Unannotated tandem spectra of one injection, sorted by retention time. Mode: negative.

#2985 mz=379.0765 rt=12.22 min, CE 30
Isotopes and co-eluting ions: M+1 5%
68.0527 3
68.0566 8
92.9159 1
143.0304 2
155.0305 2
171.0251 12
175.0365 18
179.0160 2
179.0322 6
189.0369 2
191.0317 8
195.0428 14
199.0203 33
200.0233 2
211.0375 2
215.0492 5
217.0313 1
219.0047 3
219.0264 100
220.0301 3
239.0112 1
239.0327 65
239.0575 3
259.0388 82
260.0422 2
279.0452 65
280.0478 2
299.0165 2
299.0515 61
300.0534 3
314.3777 2
319.0211 3
319.0578 50
339.0641 22
359.0710 7
379.0766 39

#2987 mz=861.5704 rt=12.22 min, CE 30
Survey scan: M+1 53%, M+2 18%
96.9601 32
408.2841 1
453.2318 100
454.2352 17

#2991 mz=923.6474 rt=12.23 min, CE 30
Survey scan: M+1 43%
92.1238 2
96.9600 6
169.0443 2
173.0443 2
401.0138 2
515.3051 100
516.3093 15
670.1677 2
684.9444 2
772.5781 3

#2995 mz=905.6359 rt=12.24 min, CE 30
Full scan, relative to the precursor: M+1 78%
68.0276 9
68.0317 7
90.8720 2
96.9601 29
268.9481 2
386.2392 2
422.7303 3
453.2329 10
453.7498 3
454.2338 4
497.1809 5
497.2946 100
498.2980 20
772.6051 4

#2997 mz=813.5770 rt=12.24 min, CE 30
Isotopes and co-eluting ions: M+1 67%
361.2748 2
405.2648 100
406.2683 13
407.2805 27
408.2840 3
813.5763 8

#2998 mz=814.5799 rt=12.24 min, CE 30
407.2802 100

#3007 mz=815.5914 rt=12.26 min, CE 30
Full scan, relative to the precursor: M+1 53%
407.2805 100
408.2838 14
815.5924 5

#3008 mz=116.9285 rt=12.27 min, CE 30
55.8775 100
70.2801 83
97.4405 86

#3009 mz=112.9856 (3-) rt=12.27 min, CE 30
51.4207 21
77.1485 20
97.4385 100
116.5196 19
207.0691 20

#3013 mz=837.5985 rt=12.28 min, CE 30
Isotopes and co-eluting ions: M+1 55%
93.0589 2
93.0655 5
343.2653 2
344.2724 1
363.2915 2
407.2325 2
407.2806 100
408.2835 14
409.2395 1
411.2550 1
429.2631 10
430.2669 1
473.2531 1
708.8024 1
837.5992 100

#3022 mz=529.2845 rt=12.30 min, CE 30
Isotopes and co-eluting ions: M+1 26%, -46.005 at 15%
58.9232 1
61.9882 1
79.9573 1
80.9650 1
96.9600 6
529.2836 100

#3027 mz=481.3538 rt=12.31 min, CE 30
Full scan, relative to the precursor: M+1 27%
68.0664 62
78.9590 10
89.0244 100
96.9600 34
129.9003 10
152.9957 17
355.0739 9

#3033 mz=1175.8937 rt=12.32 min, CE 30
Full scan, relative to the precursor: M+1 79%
87.0677 1
391.2857 100
392.2890 7
409.2963 7
783.6014 24
784.6049 4

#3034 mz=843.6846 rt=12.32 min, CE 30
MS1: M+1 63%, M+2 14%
391.2856 100
392.2890 16
409.2961 7
410.2995 1
450.3323 2
451.3358 1
843.6859 10

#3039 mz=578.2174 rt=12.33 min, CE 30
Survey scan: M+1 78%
99.9262 6
115.9209 7
116.9286 5
144.9234 4
175.9426 8
223.1184 4
248.9300 4
320.3149 4
376.1506 3
416.0569 3
475.2171 9
476.2234 12
488.2220 7
492.0096 4
494.2384 4
522.2312 7
534.2305 16
565.2120 9
578.2183 100

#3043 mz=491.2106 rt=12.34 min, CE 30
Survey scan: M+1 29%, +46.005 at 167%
61.9883 5
84.0092 16
87.9792 2
96.9600 7
99.9259 8
115.9209 14
116.9286 36
176.9935 3
210.8864 3
223.1212 3
447.2259 6
473.0782 3
491.2119 100

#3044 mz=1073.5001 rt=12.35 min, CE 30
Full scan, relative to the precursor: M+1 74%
123.0260 2
177.9380 2
260.1217 2
318.7985 2
391.2858 100
392.2895 10
409.2961 6
582.2136 2
656.4796 2
772.5279 3
1059.1344 3

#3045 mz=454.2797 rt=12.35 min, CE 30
61.9884 74
79.9574 2
96.9601 87
97.9595 3
98.9557 6
98.9647 1
344.2697 1
407.2813 6
408.2839 100
409.2869 7

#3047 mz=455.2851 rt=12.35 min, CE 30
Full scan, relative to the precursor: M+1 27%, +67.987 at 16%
61.9884 93
96.9601 100
98.9559 73
98.9641 11
105.9205 3
171.9152 4
227.2015 17
235.7655 3
298.2202 4
407.2803 4
409.2875 76
409.9705 4
414.7661 4

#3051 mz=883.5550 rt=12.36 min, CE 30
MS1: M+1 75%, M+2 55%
71.9855 10
85.9252 8
107.9379 11
222.8246 11
299.1821 11
350.2492 12
391.2871 25
398.1068 11
447.2216 23
448.2236 15
491.2090 21
509.2216 13
772.4302 14
813.1038 13
883.5555 100

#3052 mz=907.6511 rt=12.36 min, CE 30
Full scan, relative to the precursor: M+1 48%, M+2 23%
96.9600 5
239.9304 3
515.3058 100
516.3112 22
555.1245 3
684.6667 3

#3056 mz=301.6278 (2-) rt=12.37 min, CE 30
67.9419 8
67.9460 9
68.1785 2
79.9574 53
96.1067 2
96.9600 4
97.4369 6
112.7800 2
141.7323 2
163.0764 2
165.0788 3
243.0323 3
257.1622 2
301.6272 100
360.2214 40
361.2247 9
391.5065 2
523.3018 3

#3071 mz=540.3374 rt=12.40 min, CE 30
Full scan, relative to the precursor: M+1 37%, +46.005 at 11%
60.0368 1
60.0402 5
61.9885 1
76.9529 1
79.9576 1
90.9339 1
96.9602 2
109.1007 1
112.9394 1
135.0853 1
255.2347 1
520.1196 1
540.3375 100

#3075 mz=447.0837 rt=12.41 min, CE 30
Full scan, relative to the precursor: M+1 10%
61.9882 39
62.9854 29
73.0296 100
227.9160 37
321.0549 32
403.7859 32

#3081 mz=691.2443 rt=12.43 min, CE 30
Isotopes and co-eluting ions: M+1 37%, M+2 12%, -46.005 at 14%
67.9576 75
78.9591 31
105.1206 9
115.9208 9
140.0123 26
343.0744 70
425.0822 40
432.1762 12
476.1661 48
489.1382 10
495.3740 9
520.1545 31
645.2383 100
646.2365 17
691.2466 63

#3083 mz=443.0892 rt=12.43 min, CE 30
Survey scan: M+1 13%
61.9884 4
129.0189 5
179.0311 5
187.0371 4
195.0254 7
199.0366 18
205.0481 3
215.0314 15
218.0190 3
219.0430 31
220.0477 2
223.0204 12
232.0351 3
233.0430 4
235.0386 5
239.0497 12
243.0265 100
244.0298 5
255.0433 3
259.0551 2
263.0045 3
263.0329 83
264.0353 5
283.0391 72
284.0420 3
303.0454 63
304.0489 4
323.0519 98
324.0551 4
343.0579 71
344.0630 4
363.0641 42
383.0704 41
403.0768 12
423.0835 13
443.0887 69

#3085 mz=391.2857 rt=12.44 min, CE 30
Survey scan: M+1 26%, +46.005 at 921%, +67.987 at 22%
391.1788 1
391.2027 1
391.2857 100
391.3925 1

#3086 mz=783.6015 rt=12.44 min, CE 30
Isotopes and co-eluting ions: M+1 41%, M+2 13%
68.0180 5
68.0221 2
121.0295 22
142.1414 1
209.0459 9
218.1925 1
313.0741 3
389.2711 3
390.2738 4
391.2441 1
391.2857 100
392.2885 19
393.2927 4
401.0901 2
409.2949 7
410.2968 2
692.1928 1
772.6154 2
783.6003 4

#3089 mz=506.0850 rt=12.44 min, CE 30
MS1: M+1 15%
53.9692 3
55.0660 4
61.9884 100
87.0087 4
96.9603 13
121.0295 5
130.0873 36
131.0913 6
132.0928 5
138.8356 3
148.0532 7
163.0768 7
170.9407 4
223.1119 4
303.0442 5
323.0523 7
443.0904 16

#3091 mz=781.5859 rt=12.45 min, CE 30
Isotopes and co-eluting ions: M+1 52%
61.9886 3
74.0598 2
114.1501 3
148.0512 3
162.1199 4
295.3550 3
307.2962 4
389.2701 76
390.2738 13
391.2851 100
392.2894 11
409.2458 3
409.2977 9
542.5513 4
772.6315 4
781.5773 5

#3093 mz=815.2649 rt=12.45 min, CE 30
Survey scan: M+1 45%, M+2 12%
103.9534 45
177.8127 42
407.2789 100
457.2570 64
489.2375 52
595.6718 51
717.0122 55
772.6345 92

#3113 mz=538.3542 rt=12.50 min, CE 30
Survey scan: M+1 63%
77.0793 5
79.9576 6
96.9600 16
147.0451 24
164.0717 100
227.1581 6
372.2909 7
388.3243 5
413.9682 6
448.2237 17

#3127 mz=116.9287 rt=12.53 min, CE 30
68.1691 100
97.4363 24
97.4420 48
99.4671 17

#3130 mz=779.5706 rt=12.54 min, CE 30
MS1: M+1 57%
67.9850 2
67.9889 6
180.1386 1
213.8096 1
252.3092 1
324.8488 1
389.2272 2
389.2701 100
390.2733 9
452.3815 1
772.4951 2
779.5697 2

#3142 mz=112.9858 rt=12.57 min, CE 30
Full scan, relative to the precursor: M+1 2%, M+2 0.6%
65.1800 82
67.1941 72
67.2201 74
67.8241 87
70.4283 100
72.2372 78

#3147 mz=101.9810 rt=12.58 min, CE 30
64.3086 84
66.5995 100
89.4735 82

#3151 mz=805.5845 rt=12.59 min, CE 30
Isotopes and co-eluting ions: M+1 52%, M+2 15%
68.0299 2
373.2754 2
391.2854 58
392.2888 7
409.2958 5
413.3417 1
805.5833 100

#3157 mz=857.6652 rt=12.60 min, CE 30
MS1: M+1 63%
64.0921 2
67.9159 17
67.9199 4
183.8569 3
309.1992 3
391.2868 12
392.2889 3
401.3065 4
465.3220 100
466.3257 18
553.3777 3
772.5734 5
776.7594 3

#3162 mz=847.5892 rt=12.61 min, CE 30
96.9598 24
133.1050 9
185.8410 10
455.2477 100
456.2490 46
457.2499 39
501.4724 9
601.0274 10
772.5563 12

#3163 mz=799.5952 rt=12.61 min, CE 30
63.9361 3
78.9590 3
222.9741 4
241.2794 3
245.8367 3
407.2802 100
408.2852 31
409.2857 15
554.7604 3
772.4977 5
782.1020 3

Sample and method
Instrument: Thermo Scientific Q Exactive Plus
